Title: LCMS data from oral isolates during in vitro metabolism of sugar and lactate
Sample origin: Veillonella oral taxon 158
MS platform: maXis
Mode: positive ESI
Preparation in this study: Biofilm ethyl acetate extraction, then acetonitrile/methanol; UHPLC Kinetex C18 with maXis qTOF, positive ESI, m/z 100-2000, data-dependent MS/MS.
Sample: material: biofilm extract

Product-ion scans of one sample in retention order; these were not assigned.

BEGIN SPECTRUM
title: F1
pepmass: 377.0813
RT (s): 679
#1 182.986 = 0.102
#2 239.041 = 0.095
#3 283.888 = 0.106
#4 313.973 = 0.106
#5 317.240 = 0.095
#6 340.769 = 0.157
#7 359.261 = 0.111
#8 374.303 = 0.240
#9 375.305 = 0.130
#10 377.079 = 1.000
END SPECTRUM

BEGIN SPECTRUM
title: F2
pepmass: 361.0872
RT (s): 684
#1 116.054 = 0.187
#2 117.055 = 0.047
#3 159.096 = 0.047
#4 172.116 = 1.000
#5 173.115 = 0.152
#6 174.107 = 0.081
#7 194.931 = 0.055
#8 270.896 = 0.049
#9 278.286 = 0.050
#10 282.064 = 0.053
END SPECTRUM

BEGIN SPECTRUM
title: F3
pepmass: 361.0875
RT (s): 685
#1 116.053 = 0.193
#2 172.115 = 1.000
#3 173.118 = 0.132
#4 174.109 = 0.060
#5 184.069 = 0.077
#6 215.091 = 0.040
#7 233.115 = 0.036
#8 240.996 = 0.038
#9 307.120 = 0.047
#10 361.086 = 0.142
END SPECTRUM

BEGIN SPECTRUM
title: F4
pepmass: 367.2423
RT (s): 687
#1 116.054 = 0.079
#2 147.123 = 0.082
#3 175.162 = 0.082
#4 184.075 = 0.082
#5 291.072 = 0.098
#6 305.250 = 0.075
#7 322.150 = 0.087
#8 337.664 = 0.098
#9 361.751 = 0.094
#10 367.238 = 1.000
END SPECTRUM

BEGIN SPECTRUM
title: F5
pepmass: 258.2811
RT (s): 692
#1 101.063 = 0.615
#2 121.103 = 1.000
#3 135.941 = 0.560
#4 149.053 = 0.516
#5 158.011 = 0.495
#6 190.961 = 0.648
#7 192.877 = 0.593
#8 199.096 = 0.495
#9 218.087 = 0.582
#10 230.014 = 0.736
END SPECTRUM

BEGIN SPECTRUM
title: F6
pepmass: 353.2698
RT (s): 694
#1 129.979 = 0.118
#2 137.130 = 0.113
#3 141.125 = 0.152
#4 176.079 = 0.122
#5 233.024 = 0.137
#6 264.268 = 0.160
#7 334.293 = 0.122
#8 336.296 = 0.290
#9 344.290 = 0.203
#10 353.265 = 1.000
END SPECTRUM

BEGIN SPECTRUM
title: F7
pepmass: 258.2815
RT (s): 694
#1 105.067 = 0.941
#2 129.075 = 1.000
#3 135.002 = 0.705
#4 170.991 = 0.750
#5 174.935 = 0.720
#6 174.996 = 0.853
#7 191.994 = 0.764
#8 218.952 = 0.808
#9 219.955 = 0.853
#10 234.107 = 0.750
END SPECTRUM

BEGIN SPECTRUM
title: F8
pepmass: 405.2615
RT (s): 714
#1 116.053 = 0.086
#2 161.068 = 0.082
#3 172.116 = 0.684
#4 174.110 = 0.098
#5 184.072 = 0.155
#6 229.209 = 0.084
#7 265.249 = 0.164
#8 337.268 = 1.000
#9 338.274 = 0.343
#10 403.288 = 0.093
END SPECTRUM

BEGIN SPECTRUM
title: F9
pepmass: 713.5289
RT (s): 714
#1 184.074 = 0.081
#2 339.216 = 0.070
#3 381.230 = 0.315
#4 382.233 = 0.089
#5 399.192 = 0.064
#6 399.241 = 1.000
#7 400.245 = 0.232
#8 401.249 = 0.074
#9 417.252 = 0.259
#10 418.255 = 0.083
END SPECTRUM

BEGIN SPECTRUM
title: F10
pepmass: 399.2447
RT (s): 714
#1 98.971 = 0.100
#2 172.117 = 0.182
#3 183.080 = 0.095
#4 184.077 = 0.105
#5 223.109 = 0.103
#6 321.208 = 0.104
#7 338.277 = 0.113
#8 381.232 = 0.137
#9 382.234 = 0.181
#10 399.242 = 1.000
END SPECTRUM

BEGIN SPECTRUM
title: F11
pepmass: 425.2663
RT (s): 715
#1 107.969 = 0.063
#2 177.121 = 0.069
#3 252.142 = 0.064
#4 257.029 = 0.057
#5 263.240 = 0.064
#6 334.260 = 0.072
#7 335.262 = 0.058
#8 337.281 = 0.059
#9 343.197 = 0.058
#10 425.262 = 1.000
END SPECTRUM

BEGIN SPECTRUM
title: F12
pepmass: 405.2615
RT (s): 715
#1 116.052 = 0.165
#2 172.114 = 0.542
#3 173.119 = 0.186
#4 184.077 = 0.084
#5 337.271 = 1.000
#6 338.273 = 0.099
#7 339.273 = 0.048
#8 384.233 = 0.048
#9 403.284 = 0.077
#10 405.267 = 0.062
END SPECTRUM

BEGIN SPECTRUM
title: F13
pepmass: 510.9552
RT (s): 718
#1 328.319 = 0.148
#2 347.295 = 0.396
#3 347.799 = 0.286
#4 354.268 = 0.094
#5 356.300 = 0.135
#6 356.798 = 0.098
#7 366.268 = 0.329
#8 367.269 = 0.100
#9 384.276 = 0.206
#10 510.952 = 1.000
END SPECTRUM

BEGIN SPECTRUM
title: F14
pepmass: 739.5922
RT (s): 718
#1 350.301 = 0.173
#2 366.265 = 1.000
#3 367.271 = 0.357
#4 384.279 = 0.261
#5 385.278 = 0.280
#6 412.275 = 0.708
#7 413.274 = 0.305
#8 414.273 = 0.192
#9 693.587 = 0.369
#10 739.581 = 0.902
END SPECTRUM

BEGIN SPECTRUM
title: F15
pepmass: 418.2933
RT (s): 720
#1 90.976 = 0.056
#2 184.083 = 0.051
#3 337.214 = 0.058
#4 350.303 = 1.000
#5 351.308 = 0.248
#6 358.254 = 0.059
#7 369.357 = 0.054
#8 372.239 = 0.055
#9 406.274 = 0.059
#10 416.340 = 0.058
END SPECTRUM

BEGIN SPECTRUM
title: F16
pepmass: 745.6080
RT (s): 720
#1 350.302 = 1.000
#2 351.305 = 0.271
#3 363.229 = 0.040
#4 366.270 = 0.045
#5 417.272 = 0.198
#6 418.289 = 0.124
#7 439.128 = 0.051
#8 577.932 = 0.045
#9 647.482 = 0.039
#10 677.456 = 0.039
END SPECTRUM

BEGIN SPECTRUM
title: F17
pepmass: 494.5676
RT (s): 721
#1 204.083 = 0.110
#2 207.951 = 0.100
#3 224.932 = 0.116
#4 270.318 = 0.143
#5 336.254 = 0.110
#6 350.301 = 0.217
#7 429.254 = 0.130
#8 449.278 = 0.112
#9 492.655 = 0.159
#10 494.566 = 1.000
END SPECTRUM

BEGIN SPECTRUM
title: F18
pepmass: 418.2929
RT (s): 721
#1 141.058 = 0.074
#2 161.131 = 0.065
#3 183.120 = 0.078
#4 184.070 = 0.078
#5 350.303 = 1.000
#6 351.308 = 0.172
#7 352.307 = 0.074
#8 369.338 = 0.071
#9 379.260 = 0.065
#10 416.461 = 0.075
END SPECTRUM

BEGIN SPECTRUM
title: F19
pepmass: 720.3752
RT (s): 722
#1 116.053 = 0.182
#2 172.115 = 0.495
#3 173.118 = 0.049
#4 184.073 = 0.065
#5 204.086 = 0.120
#6 350.303 = 0.268
#7 351.307 = 0.054
#8 393.055 = 1.000
#9 394.057 = 0.228
#10 395.053 = 0.184
END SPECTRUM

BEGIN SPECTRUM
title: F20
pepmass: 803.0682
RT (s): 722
#1 116.053 = 0.234
#2 172.115 = 1.000
#3 173.119 = 0.077
#4 184.073 = 0.134
#5 432.995 = 0.974
#6 433.997 = 0.261
#7 434.994 = 0.940
#8 471.103 = 0.329
#9 472.105 = 0.080
#10 473.100 = 0.113
END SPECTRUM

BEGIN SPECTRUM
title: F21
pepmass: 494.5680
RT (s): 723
#1 172.112 = 0.125
#2 195.972 = 0.139
#3 226.952 = 0.122
#4 284.325 = 0.106
#5 413.915 = 0.151
#6 435.378 = 0.102
#7 436.388 = 0.125
#8 459.314 = 0.100
#9 477.394 = 0.116
#10 494.564 = 1.000
END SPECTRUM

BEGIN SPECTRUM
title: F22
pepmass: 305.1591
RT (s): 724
#1 107.963 = 0.056
#2 151.111 = 0.067
#3 156.103 = 0.099
#4 160.896 = 0.065
#5 167.973 = 0.063
#6 204.883 = 0.064
#7 247.205 = 0.067
#8 247.891 = 0.065
#9 285.215 = 0.095
#10 305.157 = 1.000
END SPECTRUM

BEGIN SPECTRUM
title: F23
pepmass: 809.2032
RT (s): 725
#1 116.052 = 0.288
#2 172.115 = 0.639
#3 184.072 = 1.000
#4 433.000 = 0.139
#5 433.996 = 0.143
#6 434.994 = 0.190
#7 439.133 = 0.826
#8 440.140 = 0.190
#9 441.132 = 0.483
#10 807.569 = 0.150
END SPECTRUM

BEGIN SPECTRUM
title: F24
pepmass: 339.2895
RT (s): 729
#1 124.116 = 0.057
#2 135.004 = 0.058
#3 147.000 = 0.077
#4 174.117 = 0.068
#5 258.864 = 0.081
#6 270.988 = 0.058
#7 328.255 = 0.080
#8 337.130 = 0.058
#9 337.266 = 0.147
#10 339.287 = 1.000
END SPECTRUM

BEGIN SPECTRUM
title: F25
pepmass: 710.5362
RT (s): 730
#1 116.054 = 0.304
#2 172.115 = 0.575
#3 174.112 = 0.191
#4 174.951 = 0.119
#5 335.291 = 0.138
#6 383.215 = 1.000
#7 384.219 = 0.123
#8 527.525 = 0.111
#9 573.516 = 0.117
#10 707.970 = 0.121
END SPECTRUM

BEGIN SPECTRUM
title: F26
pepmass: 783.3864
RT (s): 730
#1 166.063 = 0.134
#2 172.113 = 0.309
#3 174.107 = 0.126
#4 184.074 = 1.000
#5 212.145 = 0.132
#6 268.018 = 0.150
#7 394.150 = 0.134
#8 494.563 = 0.126
#9 599.510 = 0.207
#10 783.379 = 0.236
END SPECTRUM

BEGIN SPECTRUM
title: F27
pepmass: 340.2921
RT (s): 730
#1 186.184 = 0.243
#2 216.922 = 0.345
#3 256.137 = 0.345
#4 270.975 = 0.249
#5 280.272 = 0.328
#6 282.308 = 0.203
#7 321.240 = 0.147
#8 338.275 = 0.503
#9 340.293 = 1.000
END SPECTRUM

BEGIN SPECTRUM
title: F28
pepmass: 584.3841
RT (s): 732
#1 270.313 = 0.080
#2 282.278 = 0.277
#3 300.288 = 0.141
#4 335.254 = 0.074
#5 428.813 = 0.097
#6 458.210 = 0.078
#7 461.757 = 0.077
#8 562.369 = 0.082
#9 564.529 = 0.080
#10 584.382 = 1.000
END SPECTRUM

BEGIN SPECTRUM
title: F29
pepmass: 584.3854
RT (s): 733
#1 200.043 = 0.107
#2 282.277 = 0.440
#3 283.282 = 0.154
#4 300.284 = 0.165
#5 397.274 = 0.123
#6 446.848 = 0.116
#7 564.531 = 0.350
#8 581.409 = 0.152
#9 581.442 = 0.124
#10 584.382 = 1.000
END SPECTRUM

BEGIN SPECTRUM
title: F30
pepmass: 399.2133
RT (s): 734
#1 173.118 = 0.068
#2 184.075 = 0.063
#3 244.074 = 0.058
#4 253.950 = 0.055
#5 356.140 = 0.057
#6 357.994 = 0.055
#7 358.250 = 0.060
#8 359.008 = 0.061
#9 367.989 = 0.111
#10 399.209 = 1.000
END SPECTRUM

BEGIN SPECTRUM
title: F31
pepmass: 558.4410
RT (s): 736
#1 173.080 = 0.120
#2 219.083 = 0.033
#3 256.263 = 1.000
#4 257.268 = 0.267
#5 258.268 = 0.067
#6 288.143 = 0.040
#7 352.899 = 0.031
#8 398.353 = 0.053
#9 541.437 = 0.040
#10 558.437 = 0.881
END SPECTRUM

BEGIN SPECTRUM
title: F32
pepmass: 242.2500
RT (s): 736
#1 95.076 = 0.111
#2 133.053 = 0.105
#3 149.097 = 0.088
#4 175.075 = 0.085
#5 182.889 = 0.083
#6 198.179 = 0.082
#7 206.150 = 0.106
#8 207.137 = 0.106
#9 240.196 = 0.222
#10 242.247 = 1.000
END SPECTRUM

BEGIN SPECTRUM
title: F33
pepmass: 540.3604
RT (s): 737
#1 116.048 = 0.104
#2 158.966 = 0.117
#3 200.940 = 0.117
#4 270.968 = 0.108
#5 311.302 = 0.112
#6 378.249 = 0.114
#7 532.299 = 0.131
#8 535.592 = 0.125
#9 537.576 = 0.246
#10 540.352 = 1.000
END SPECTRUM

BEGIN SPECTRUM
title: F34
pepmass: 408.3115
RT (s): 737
#1 184.074 = 0.401
#2 206.150 = 0.157
#3 220.163 = 0.228
#4 221.176 = 0.585
#5 236.160 = 0.206
#6 250.178 = 1.000
#7 251.183 = 0.205
#8 266.172 = 0.397
#9 362.296 = 0.186
#10 406.290 = 0.201
END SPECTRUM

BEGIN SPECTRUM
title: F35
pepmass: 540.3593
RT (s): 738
#1 164.144 = 0.088
#2 220.939 = 0.096
#3 257.266 = 0.081
#4 270.972 = 0.086
#5 343.917 = 0.088
#6 537.578 = 0.110
#7 537.615 = 0.164
#8 538.355 = 0.152
#9 538.422 = 0.108
#10 540.352 = 1.000
END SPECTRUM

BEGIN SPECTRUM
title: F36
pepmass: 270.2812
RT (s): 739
#1 91.056 = 0.111
#2 95.093 = 0.134
#3 131.084 = 0.122
#4 143.084 = 0.116
#5 149.131 = 0.140
#6 213.166 = 0.113
#7 217.201 = 0.102
#8 229.215 = 0.123
#9 251.097 = 0.109
#10 270.280 = 1.000
END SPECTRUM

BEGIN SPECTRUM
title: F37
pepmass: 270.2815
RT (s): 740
#1 114.094 = 0.079
#2 123.113 = 0.068
#3 131.086 = 0.064
#4 145.106 = 0.064
#5 155.068 = 0.055
#6 159.121 = 0.071
#7 161.131 = 0.073
#8 175.156 = 0.081
#9 185.886 = 0.056
#10 270.278 = 1.000
END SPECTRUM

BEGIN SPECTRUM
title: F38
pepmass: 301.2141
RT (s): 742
#1 128.103 = 0.145
#2 160.140 = 0.120
#3 162.909 = 0.132
#4 240.238 = 0.267
#5 258.254 = 0.235
#6 276.262 = 0.120
#7 283.171 = 0.128
#8 285.221 = 0.120
#9 299.168 = 0.143
#10 301.210 = 1.000
END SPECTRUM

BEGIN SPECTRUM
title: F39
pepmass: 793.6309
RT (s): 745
#1 164.105 = 0.170
#2 184.073 = 0.269
#3 221.175 = 0.459
#4 236.164 = 0.191
#5 250.177 = 0.667
#6 251.178 = 0.174
#7 266.171 = 0.278
#8 362.300 = 0.221
#9 408.307 = 1.000
#10 409.308 = 0.214
END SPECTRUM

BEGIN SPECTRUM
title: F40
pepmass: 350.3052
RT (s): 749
#1 158.956 = 0.295
#2 177.164 = 0.301
#3 184.074 = 0.337
#4 311.235 = 0.233
#5 312.237 = 0.285
#6 314.770 = 0.295
#7 316.839 = 0.254
#8 323.091 = 0.290
#9 328.219 = 0.244
#10 350.301 = 1.000
END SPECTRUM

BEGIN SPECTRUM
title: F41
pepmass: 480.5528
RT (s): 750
#1 116.054 = 0.174
#2 172.115 = 0.144
#3 439.134 = 1.000
#4 440.130 = 0.266
#5 441.131 = 0.636
#6 443.114 = 0.085
#7 443.145 = 0.115
#8 478.336 = 0.091
#9 478.463 = 0.068
#10 480.550 = 0.388
END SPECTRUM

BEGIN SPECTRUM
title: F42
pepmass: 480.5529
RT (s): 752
#1 116.053 = 0.098
#2 140.146 = 0.119
#3 172.113 = 0.171
#4 252.044 = 0.071
#5 439.132 = 1.000
#6 440.136 = 0.243
#7 441.131 = 0.485
#8 442.134 = 0.099
#9 443.129 = 0.081
#10 480.551 = 0.446
END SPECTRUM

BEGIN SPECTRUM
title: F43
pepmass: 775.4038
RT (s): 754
#1 116.052 = 0.115
#2 172.115 = 0.597
#3 173.116 = 0.085
#4 174.114 = 0.032
#5 184.071 = 0.064
#6 399.194 = 1.000
#7 400.196 = 0.288
#8 401.189 = 0.189
#9 402.187 = 0.035
#10 773.591 = 0.025
END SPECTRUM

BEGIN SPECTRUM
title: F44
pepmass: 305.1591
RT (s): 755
#1 121.099 = 0.087
#2 180.071 = 0.053
#3 205.088 = 0.063
#4 275.264 = 0.029
#5 287.242 = 0.038
#6 305.159 = 1.000
END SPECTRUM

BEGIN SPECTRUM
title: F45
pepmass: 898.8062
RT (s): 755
#1 132.989 = 0.075
#2 172.119 = 0.131
#3 325.079 = 0.072
#4 522.594 = 1.000
#5 523.598 = 0.355
#6 524.607 = 0.124
#7 525.548 = 0.072
#8 791.586 = 0.073
#9 851.699 = 0.072
#10 895.736 = 0.076
END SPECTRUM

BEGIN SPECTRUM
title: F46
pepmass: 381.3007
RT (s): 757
#1 97.022 = 0.085
#2 109.104 = 0.079
#3 163.113 = 0.064
#4 204.094 = 0.064
#5 208.097 = 0.067
#6 242.140 = 0.082
#7 306.294 = 0.072
#8 337.167 = 0.062
#9 340.188 = 0.074
#10 381.295 = 1.000
END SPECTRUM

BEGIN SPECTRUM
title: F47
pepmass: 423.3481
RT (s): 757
#1 133.980 = 0.089
#2 184.072 = 0.107
#3 184.891 = 0.125
#4 185.135 = 0.091
#5 189.162 = 0.088
#6 197.127 = 0.095
#7 226.952 = 0.144
#8 341.202 = 0.107
#9 406.358 = 0.092
#10 423.345 = 1.000
END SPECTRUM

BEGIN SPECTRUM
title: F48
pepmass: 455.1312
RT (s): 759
#1 131.095 = 0.190
#2 172.114 = 0.423
#3 397.152 = 0.190
#4 415.189 = 1.000
#5 416.193 = 0.194
#6 417.186 = 0.171
#7 428.309 = 0.202
#8 452.517 = 0.235
#9 453.283 = 0.179
#10 455.129 = 0.383
END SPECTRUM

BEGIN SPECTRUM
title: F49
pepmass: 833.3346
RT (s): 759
#1 116.054 = 0.215
#2 172.116 = 0.343
#3 184.073 = 1.000
#4 415.186 = 0.148
#5 439.133 = 0.918
#6 440.133 = 0.254
#7 441.130 = 0.498
#8 442.126 = 0.257
#9 652.599 = 0.252
#10 831.689 = 0.172
END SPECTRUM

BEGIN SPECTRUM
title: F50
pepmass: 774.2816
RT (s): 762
#1 156.135 = 0.151
#2 172.114 = 0.229
#3 184.073 = 0.615
#4 226.951 = 0.155
#5 352.111 = 0.163
#6 415.182 = 0.228
#7 447.353 = 0.157
#8 455.127 = 1.000
#9 457.122 = 0.255
#10 774.273 = 0.508
END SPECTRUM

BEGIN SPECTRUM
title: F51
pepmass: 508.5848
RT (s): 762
#1 109.101 = 0.831
#2 137.131 = 0.789
#3 155.066 = 0.662
#4 240.237 = 0.690
#5 249.190 = 0.648
#6 256.207 = 0.817
#7 441.303 = 1.000
#8 477.273 = 0.676
#9 490.317 = 0.944
#10 506.580 = 0.733
END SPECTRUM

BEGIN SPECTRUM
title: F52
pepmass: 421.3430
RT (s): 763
#1 112.033 = 0.079
#2 116.050 = 0.096
#3 172.113 = 0.120
#4 184.074 = 0.124
#5 254.249 = 0.145
#6 280.179 = 0.073
#7 318.008 = 0.152
#8 382.072 = 0.121
#9 400.088 = 0.316
#10 421.341 = 1.000
END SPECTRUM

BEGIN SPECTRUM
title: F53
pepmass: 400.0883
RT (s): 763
#1 116.048 = 0.139
#2 135.008 = 0.151
#3 184.075 = 0.204
#4 249.228 = 0.144
#5 257.987 = 0.147
#6 310.310 = 1.000
#7 311.318 = 0.279
#8 339.983 = 0.159
#9 352.384 = 0.144
#10 358.006 = 0.159
END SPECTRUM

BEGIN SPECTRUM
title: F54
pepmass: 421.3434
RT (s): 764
#1 116.063 = 0.089
#2 137.131 = 0.089
#3 171.121 = 0.084
#4 184.072 = 0.136
#5 226.945 = 0.091
#6 234.040 = 0.110
#7 254.247 = 0.087
#8 293.178 = 0.086
#9 400.085 = 0.155
#10 421.338 = 1.000
END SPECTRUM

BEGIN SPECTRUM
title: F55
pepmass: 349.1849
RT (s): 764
#1 184.069 = 0.199
#2 186.891 = 0.069
#3 256.261 = 0.090
#4 262.953 = 0.088
#5 271.283 = 0.073
#6 312.152 = 0.107
#7 329.280 = 0.076
#8 331.320 = 0.073
#9 347.287 = 0.075
#10 349.182 = 1.000
END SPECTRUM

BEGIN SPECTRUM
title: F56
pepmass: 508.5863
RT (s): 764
#1 155.140 = 0.080
#2 158.966 = 0.085
#3 173.087 = 0.083
#4 256.302 = 0.090
#5 270.978 = 0.094
#6 375.421 = 0.096
#7 381.328 = 0.083
#8 406.225 = 0.094
#9 449.404 = 0.082
#10 508.579 = 1.000
END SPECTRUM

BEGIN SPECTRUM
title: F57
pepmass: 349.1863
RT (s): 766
#1 124.997 = 0.071
#2 184.076 = 0.154
#3 264.265 = 0.063
#4 287.174 = 0.073
#5 307.260 = 0.068
#6 309.199 = 0.071
#7 325.047 = 0.076
#8 347.165 = 0.077
#9 347.224 = 0.067
#10 349.182 = 1.000
END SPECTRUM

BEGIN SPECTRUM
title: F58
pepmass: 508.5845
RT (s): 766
#1 173.083 = 0.096
#2 335.328 = 0.063
#3 363.316 = 0.079
#4 439.199 = 0.079
#5 460.770 = 0.069
#6 492.302 = 0.068
#7 500.407 = 0.081
#8 505.316 = 0.086
#9 506.362 = 0.069
#10 508.578 = 1.000
END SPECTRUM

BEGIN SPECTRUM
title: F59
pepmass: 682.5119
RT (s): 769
#1 205.162 = 0.131
#2 270.973 = 0.175
#3 273.266 = 0.138
#4 430.893 = 0.156
#5 480.203 = 0.159
#6 508.565 = 0.138
#7 624.427 = 0.135
#8 642.408 = 0.133
#9 680.598 = 0.180
#10 682.506 = 1.000
END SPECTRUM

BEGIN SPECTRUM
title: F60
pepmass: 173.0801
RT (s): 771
#1 122.060 = 0.134
#2 137.960 = 0.115
#3 160.097 = 0.091
#4 173.077 = 1.000
END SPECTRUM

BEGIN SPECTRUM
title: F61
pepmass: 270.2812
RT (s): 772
#1 118.962 = 0.072
#2 120.087 = 0.096
#3 133.106 = 0.079
#4 142.069 = 0.087
#5 204.038 = 0.073
#6 210.014 = 0.073
#7 214.167 = 0.076
#8 254.258 = 0.084
#9 268.269 = 0.098
#10 270.279 = 1.000
END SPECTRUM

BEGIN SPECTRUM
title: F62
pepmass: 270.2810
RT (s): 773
#1 135.000 = 0.098
#2 135.016 = 0.126
#3 157.974 = 0.106
#4 165.165 = 0.098
#5 193.993 = 0.111
#6 204.994 = 0.098
#7 216.120 = 0.098
#8 229.058 = 0.102
#9 242.974 = 0.093
#10 270.279 = 1.000
END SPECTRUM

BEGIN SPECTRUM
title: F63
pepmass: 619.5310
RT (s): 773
#1 150.128 = 0.353
#2 267.943 = 0.396
#3 274.937 = 0.315
#4 393.966 = 0.483
#5 455.990 = 0.445
#6 475.991 = 0.355
#7 477.993 = 0.543
#8 540.008 = 1.000
#9 558.013 = 0.428
#10 619.526 = 0.948
END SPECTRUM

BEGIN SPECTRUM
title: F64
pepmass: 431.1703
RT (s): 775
#1 116.053 = 0.063
#2 172.117 = 0.234
#3 173.121 = 0.042
#4 204.087 = 0.036
#5 226.951 = 0.059
#6 227.079 = 0.947
#7 228.081 = 0.142
#8 229.075 = 0.085
#9 245.091 = 0.040
#10 431.169 = 1.000
END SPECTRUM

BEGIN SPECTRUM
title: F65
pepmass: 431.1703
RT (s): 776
#1 116.053 = 0.075
#2 128.146 = 0.042
#3 172.119 = 0.380
#4 173.122 = 0.041
#5 226.954 = 0.072
#6 227.082 = 1.000
#7 228.087 = 0.117
#8 229.080 = 0.097
#9 245.089 = 0.120
#10 431.176 = 0.857
END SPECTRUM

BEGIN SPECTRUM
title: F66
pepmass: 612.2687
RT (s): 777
#1 116.055 = 0.380
#2 172.119 = 1.000
#3 173.083 = 0.123
#4 173.123 = 0.097
#5 174.122 = 0.161
#6 204.091 = 0.226
#7 236.065 = 0.295
#8 284.301 = 0.091
#9 474.956 = 0.093
#10 609.625 = 0.104
END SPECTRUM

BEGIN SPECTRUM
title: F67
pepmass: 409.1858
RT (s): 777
#1 116.055 = 0.206
#2 117.061 = 0.038
#3 128.147 = 0.054
#4 130.067 = 0.029
#5 172.119 = 1.000
#6 173.122 = 0.112
#7 174.117 = 0.048
#8 184.076 = 0.086
#9 204.092 = 0.245
#10 205.089 = 0.045
END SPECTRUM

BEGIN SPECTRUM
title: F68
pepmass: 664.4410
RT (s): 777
#1 128.146 = 0.142
#2 134.105 = 0.144
#3 226.958 = 0.157
#4 243.063 = 0.159
#5 292.245 = 0.164
#6 299.264 = 0.218
#7 462.120 = 0.225
#8 462.150 = 0.188
#9 464.120 = 1.000
#10 639.001 = 0.144
END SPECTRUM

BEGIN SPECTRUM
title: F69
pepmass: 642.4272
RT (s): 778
#1 227.954 = 0.047
#2 360.236 = 0.048
#3 387.236 = 0.051
#4 506.952 = 0.052
#5 554.429 = 0.048
#6 570.871 = 0.048
#7 585.485 = 0.048
#8 640.398 = 0.051
#9 640.445 = 0.058
#10 642.431 = 1.000
END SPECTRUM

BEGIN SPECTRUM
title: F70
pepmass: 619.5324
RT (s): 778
#1 268.931 = 0.207
#2 268.987 = 0.219
#3 289.946 = 0.144
#4 331.956 = 0.274
#5 411.992 = 0.139
#6 413.970 = 0.144
#7 476.000 = 0.187
#8 540.007 = 0.584
#9 558.023 = 0.199
#10 619.534 = 1.000
END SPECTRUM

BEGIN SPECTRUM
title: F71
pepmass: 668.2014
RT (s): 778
#1 158.965 = 0.058
#2 462.123 = 0.092
#3 463.124 = 0.065
#4 464.115 = 1.000
#5 465.118 = 0.185
#6 466.115 = 0.192
#7 467.114 = 0.057
#8 664.957 = 0.055
#9 665.447 = 0.056
#10 668.203 = 0.104
END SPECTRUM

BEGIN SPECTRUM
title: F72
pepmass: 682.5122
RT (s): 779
#1 150.130 = 0.272
#2 218.935 = 0.174
#3 238.266 = 0.148
#4 259.925 = 0.165
#5 420.926 = 0.172
#6 477.087 = 0.157
#7 613.458 = 0.189
#8 649.431 = 0.150
#9 680.441 = 0.212
#10 682.514 = 1.000
END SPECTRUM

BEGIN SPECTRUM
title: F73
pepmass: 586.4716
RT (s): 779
#1 102.091 = 0.068
#2 226.961 = 0.073
#3 237.091 = 0.066
#4 284.298 = 1.000
#5 285.300 = 0.385
#6 286.316 = 0.070
#7 303.178 = 0.090
#8 310.198 = 0.068
#9 448.959 = 0.069
#10 586.474 = 0.890
END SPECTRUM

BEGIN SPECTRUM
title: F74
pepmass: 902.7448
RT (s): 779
#1 226.954 = 0.105
#2 376.827 = 0.092
#3 409.173 = 0.123
#4 494.574 = 1.000
#5 495.576 = 0.326
#6 502.334 = 0.082
#7 652.600 = 0.127
#8 669.398 = 0.092
#9 777.605 = 0.150
#10 835.680 = 0.117
END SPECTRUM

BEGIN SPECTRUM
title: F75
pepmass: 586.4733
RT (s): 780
#1 102.092 = 0.056
#2 150.129 = 0.095
#3 194.018 = 0.052
#4 203.093 = 0.051
#5 284.295 = 1.000
#6 285.298 = 0.198
#7 286.302 = 0.048
#8 325.219 = 0.053
#9 423.948 = 0.048
#10 586.468 = 0.544
END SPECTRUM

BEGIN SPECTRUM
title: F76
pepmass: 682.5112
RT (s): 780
#1 150.127 = 0.164
#2 174.092 = 0.074
#3 238.253 = 0.131
#4 240.274 = 0.085
#5 248.079 = 0.114
#6 262.134 = 0.074
#7 382.344 = 0.074
#8 642.943 = 0.102
#9 679.483 = 0.119
#10 682.505 = 1.000
END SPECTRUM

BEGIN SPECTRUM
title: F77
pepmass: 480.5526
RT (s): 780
#1 128.983 = 0.139
#2 135.005 = 0.137
#3 148.983 = 0.159
#4 244.111 = 0.144
#5 282.277 = 0.144
#6 295.209 = 0.162
#7 477.329 = 0.155
#8 478.333 = 0.501
#9 478.443 = 0.216
#10 480.549 = 1.000
END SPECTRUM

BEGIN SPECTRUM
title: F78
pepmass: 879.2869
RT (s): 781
#1 116.053 = 0.039
#2 172.115 = 0.226
#3 217.105 = 0.067
#4 218.105 = 0.039
#5 268.029 = 0.039
#6 286.033 = 0.065
#7 471.104 = 1.000
#8 472.109 = 0.287
#9 473.103 = 0.651
#10 474.108 = 0.108
END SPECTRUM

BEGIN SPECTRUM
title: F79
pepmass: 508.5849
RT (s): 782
#1 116.050 = 0.068
#2 172.114 = 0.176
#3 173.117 = 0.047
#4 174.112 = 0.110
#5 175.112 = 0.074
#6 304.882 = 0.045
#7 505.439 = 0.045
#8 505.476 = 0.047
#9 506.228 = 0.055
#10 508.580 = 1.000
END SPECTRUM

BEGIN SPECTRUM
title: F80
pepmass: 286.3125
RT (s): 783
#1 111.114 = 0.099
#2 113.135 = 0.088
#3 149.129 = 0.086
#4 159.144 = 0.082
#5 163.148 = 0.080
#6 216.922 = 0.158
#7 217.101 = 0.092
#8 237.895 = 0.086
#9 284.294 = 0.146
#10 286.311 = 1.000
END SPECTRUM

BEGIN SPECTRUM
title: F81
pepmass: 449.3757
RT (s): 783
#1 106.071 = 0.129
#2 167.995 = 0.220
#3 169.102 = 0.119
#4 180.961 = 0.131
#5 227.951 = 0.109
#6 243.937 = 0.105
#7 311.320 = 0.107
#8 337.858 = 0.127
#9 447.384 = 0.178
#10 449.369 = 1.000
END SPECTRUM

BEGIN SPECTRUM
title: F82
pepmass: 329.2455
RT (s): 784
#1 134.996 = 0.098
#2 261.126 = 0.084
#3 268.276 = 0.089
#4 286.278 = 0.149
#5 286.305 = 0.158
#6 308.891 = 0.087
#7 311.295 = 0.098
#8 327.185 = 0.103
#9 327.239 = 0.132
#10 329.241 = 1.000
END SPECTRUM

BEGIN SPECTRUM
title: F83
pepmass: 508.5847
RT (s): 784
#1 116.052 = 0.257
#2 172.116 = 0.646
#3 173.118 = 0.295
#4 174.111 = 0.218
#5 175.116 = 0.079
#6 256.296 = 0.069
#7 506.078 = 0.118
#8 506.467 = 0.072
#9 507.071 = 0.102
#10 508.581 = 1.000
END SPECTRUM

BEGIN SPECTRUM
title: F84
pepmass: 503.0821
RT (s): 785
#1 116.053 = 0.260
#2 117.052 = 0.028
#3 172.116 = 1.000
#4 173.118 = 0.171
#5 174.112 = 0.053
#6 439.128 = 0.027
#7 501.413 = 0.021
#8 503.077 = 0.122
END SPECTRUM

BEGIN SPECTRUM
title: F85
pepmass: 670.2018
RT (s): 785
#1 172.116 = 0.274
#2 217.103 = 0.089
#3 281.050 = 0.087
#4 464.109 = 0.512
#5 465.112 = 0.292
#6 466.110 = 1.000
#7 467.110 = 0.417
#8 468.107 = 0.361
#9 470.102 = 0.137
#10 670.199 = 0.225
END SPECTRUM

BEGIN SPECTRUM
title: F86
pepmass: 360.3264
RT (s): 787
#1 84.897 = 0.085
#2 150.933 = 0.117
#3 158.961 = 0.089
#4 184.075 = 0.070
#5 226.950 = 0.180
#6 302.136 = 0.080
#7 320.297 = 0.139
#8 321.305 = 0.080
#9 358.298 = 0.085
#10 360.322 = 1.000
END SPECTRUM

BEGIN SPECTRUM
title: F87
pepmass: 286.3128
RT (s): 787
#1 150.930 = 0.068
#2 155.108 = 0.089
#3 157.095 = 0.102
#4 195.123 = 0.096
#5 215.196 = 0.062
#6 217.104 = 0.078
#7 222.866 = 0.080
#8 268.305 = 0.060
#9 284.290 = 0.101
#10 286.309 = 1.000
END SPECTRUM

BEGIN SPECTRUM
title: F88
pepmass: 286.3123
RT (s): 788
#1 135.088 = 0.089
#2 216.919 = 0.066
#3 217.119 = 0.051
#4 228.875 = 0.050
#5 253.088 = 0.080
#6 264.899 = 0.056
#7 268.298 = 0.060
#8 284.221 = 0.051
#9 284.297 = 0.170
#10 286.309 = 1.000
END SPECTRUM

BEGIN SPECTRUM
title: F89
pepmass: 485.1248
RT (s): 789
#1 172.113 = 0.677
#2 187.136 = 0.569
#3 200.207 = 0.344
#4 237.183 = 0.451
#5 245.154 = 0.328
#6 282.047 = 0.502
#7 420.247 = 0.333
#8 483.360 = 0.605
#9 483.532 = 0.395
#10 485.124 = 1.000
END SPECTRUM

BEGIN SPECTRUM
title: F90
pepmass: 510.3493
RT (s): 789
#1 97.099 = 0.022
#2 256.302 = 0.024
#3 492.346 = 0.023
#4 499.359 = 0.034
#5 507.341 = 0.040
#6 508.316 = 0.033
#7 508.355 = 0.030
#8 508.475 = 0.023
#9 508.580 = 1.000
#10 510.343 = 0.414
END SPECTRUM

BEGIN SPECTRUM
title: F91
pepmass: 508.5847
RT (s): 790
#1 116.053 = 0.044
#2 150.132 = 0.032
#3 217.104 = 0.034
#4 243.292 = 0.031
#5 325.183 = 0.031
#6 492.342 = 0.034
#7 505.455 = 0.055
#8 506.477 = 0.046
#9 506.848 = 0.033
#10 508.581 = 1.000
END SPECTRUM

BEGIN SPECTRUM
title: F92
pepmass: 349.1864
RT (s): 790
#1 164.144 = 0.041
#2 184.072 = 0.030
#3 208.215 = 0.040
#4 236.923 = 0.032
#5 264.267 = 0.093
#6 282.823 = 0.025
#7 332.869 = 0.038
#8 343.286 = 0.046
#9 347.165 = 0.028
#10 349.183 = 1.000
END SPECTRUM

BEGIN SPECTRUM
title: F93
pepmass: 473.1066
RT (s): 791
#1 116.052 = 0.362
#2 172.114 = 0.537
#3 190.036 = 0.096
#4 200.951 = 0.193
#5 270.978 = 0.168
#6 287.033 = 0.122
#7 469.005 = 0.110
#8 471.104 = 1.000
#9 471.439 = 0.106
#10 473.102 = 0.954
END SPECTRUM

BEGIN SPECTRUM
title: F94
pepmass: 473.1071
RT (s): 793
#1 116.055 = 0.140
#2 135.003 = 0.143
#3 172.115 = 0.340
#4 173.117 = 0.078
#5 200.950 = 0.076
#6 323.069 = 0.072
#7 336.921 = 0.125
#8 471.106 = 1.000
#9 471.286 = 0.077
#10 473.104 = 0.973
END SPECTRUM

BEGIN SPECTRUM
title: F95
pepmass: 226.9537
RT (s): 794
#1 99.050 = 0.861
#2 116.978 = 0.969
#3 138.086 = 0.754
#4 158.961 = 0.831
#5 183.091 = 0.769
#6 196.108 = 0.800
#7 210.109 = 0.631
#8 210.195 = 1.000
#9 225.145 = 0.784
END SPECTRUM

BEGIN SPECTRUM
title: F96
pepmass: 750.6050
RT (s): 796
#1 189.016 = 0.029
#2 301.141 = 0.130
#3 360.325 = 0.026
#4 413.265 = 1.000
#5 414.270 = 0.273
#6 415.274 = 0.034
END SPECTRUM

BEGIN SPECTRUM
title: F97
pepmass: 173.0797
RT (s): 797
#1 94.066 = 0.060
#2 118.052 = 0.055
#3 132.066 = 0.056
#4 135.107 = 0.052
#5 145.076 = 0.044
#6 159.091 = 0.089
#7 160.100 = 0.053
#8 173.077 = 1.000
END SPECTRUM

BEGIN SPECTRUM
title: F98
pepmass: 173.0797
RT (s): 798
#1 135.108 = 0.102
#2 160.105 = 0.059
#3 171.067 = 0.063
#4 171.090 = 0.100
#5 173.079 = 1.000
END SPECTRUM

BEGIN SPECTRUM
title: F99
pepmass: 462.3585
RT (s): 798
#1 141.993 = 0.067
#2 146.918 = 0.058
#3 228.953 = 0.066
#4 282.282 = 0.076
#5 326.290 = 0.059
#6 358.319 = 0.070
#7 422.298 = 0.067
#8 459.325 = 0.062
#9 460.327 = 0.080
#10 462.352 = 1.000
END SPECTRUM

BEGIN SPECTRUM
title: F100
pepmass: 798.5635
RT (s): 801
#1 136.112 = 1.000
#2 136.168 = 0.059
#3 137.117 = 0.107
#4 150.129 = 0.068
#5 184.072 = 0.240
#6 461.342 = 0.060
#7 480.653 = 0.057
#8 488.481 = 0.061
#9 795.641 = 0.056
#10 796.586 = 0.056
END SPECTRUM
